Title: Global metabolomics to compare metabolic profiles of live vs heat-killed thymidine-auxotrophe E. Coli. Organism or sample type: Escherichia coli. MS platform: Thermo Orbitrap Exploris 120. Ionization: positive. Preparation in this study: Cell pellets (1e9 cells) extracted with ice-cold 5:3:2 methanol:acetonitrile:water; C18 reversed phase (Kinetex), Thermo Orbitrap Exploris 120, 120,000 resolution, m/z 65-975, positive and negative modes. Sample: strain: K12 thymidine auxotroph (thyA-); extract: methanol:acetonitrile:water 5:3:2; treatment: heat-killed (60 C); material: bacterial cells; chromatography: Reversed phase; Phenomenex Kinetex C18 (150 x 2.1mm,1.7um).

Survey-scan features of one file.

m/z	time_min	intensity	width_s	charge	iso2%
154.990	4.48	8.3e5	6	-	-
95.044	4.48	3.9e4	4	-	-
81.521	4.48	9.2e5	4	-	-
101.012	4.50	3.9e4	1	-	-
97.515	4.51	5.1e5	8	1	-
112.520	4.51	5.6e4	8	-	-
82.022	4.51	3.8e4	5	-	-
185.985	4.51	3.5e4	7	-	-
148.977	4.53	2.0e5	4	-	-
119.029	4.53	3.8e4	3	-	-
77.999	4.53	3.0e5	9	-	-
68.994	4.53	1.7e5	3	-	-
91.505	4.53	1.2e5	2	-	-
202.078	4.54	8.9e5	12	-	-
181.996	4.54	5.5e4	10	-	-
112.018	4.57	5.1e5	10	-	-
90.507	4.57	3.8e5	6	-	-
113.964	4.58	9.6e5	2	-	-
68.994	4.60	1.6e5	2	-	-
113.964	4.60	9.1e5	6	-	-
68.993	4.62	1.4e5	2	-	-
101.012	4.62	3.4e4	2	-	-
102.034	4.62	5.4e5	3	-	-
81.521	4.64	8.3e5	5	-	-
199.988	4.64	2.7e5	5	1	-
181.996	4.64	5.8e4	3	-	-
148.977	4.64	1.8e5	3	-	-
68.994	4.64	1.4e5	2	-	-
87.004	4.65	3.6e5	25	-	-
112.520	4.65	3.8e4	3	-	-
185.985	4.66	3.7e4	8	-	-
184.986	4.67	2.4e5	3	-	-
68.993	4.67	1.4e5	2	-	-
112.520	4.68	4.5e4	4	-	-
131.974	4.69	2.2e5	1	-	-
113.964	4.69	7.8e5	1	-	-
148.977	4.69	1.7e5	5	-	-
181.996	4.69	5.4e4	3	-	-
79.018	4.71	4.0e5	19	-	-
111.020	4.72	9.2e5	2	-	-
141.959	4.73	9.3e5	1	-	-
81.521	4.73	7.9e5	5	-	-
184.986	4.73	2.4e5	1	-	-
199.988	4.73	2.4e5	15	-	-
111.020	4.73	8.9e5	2	-	-
112.018	4.73	3.5e5	2	-	-
90.507	4.73	2.8e5	5	-	-
131.974	4.74	2.1e5	2	-	-
202.078	4.74	8.0e5	5	-	-
68.993	4.74	1.3e5	1	-	-
181.996	4.75	5.6e4	2	-	-
101.012	4.76	3.7e4	3	-	-
97.515	4.76	3.8e5	12	-	-
77.999	4.76	1.9e5	1	-	-
83.038	4.77	5.5e4	5	-	-
77.999	4.78	2.5e5	5	-	-
98.514	4.78	4.4e4	4	-	-
81.521	4.81	8.2e5	8	-	-
223.988	4.81	3.9e5	8	-	-
68.994	4.81	1.2e5	4	-	-
112.018	4.81	3.4e5	8	-	-
202.078	4.84	7.9e5	11	-	-
68.993	4.87	1.2e5	6	-	-
102.034	4.89	3.9e5	3	-	-
148.977	4.89	1.4e5	9	-	-
83.038	4.90	5.3e4	7	-	-
70.013	4.91	3.2e5	29	-	-
68.993	4.95	1.1e5	4	-	-
131.974	4.95	1.7e5	1	-	-
131.974	4.98	1.7e5	2	-	-
98.510	4.99	4.7e4	1	-	-
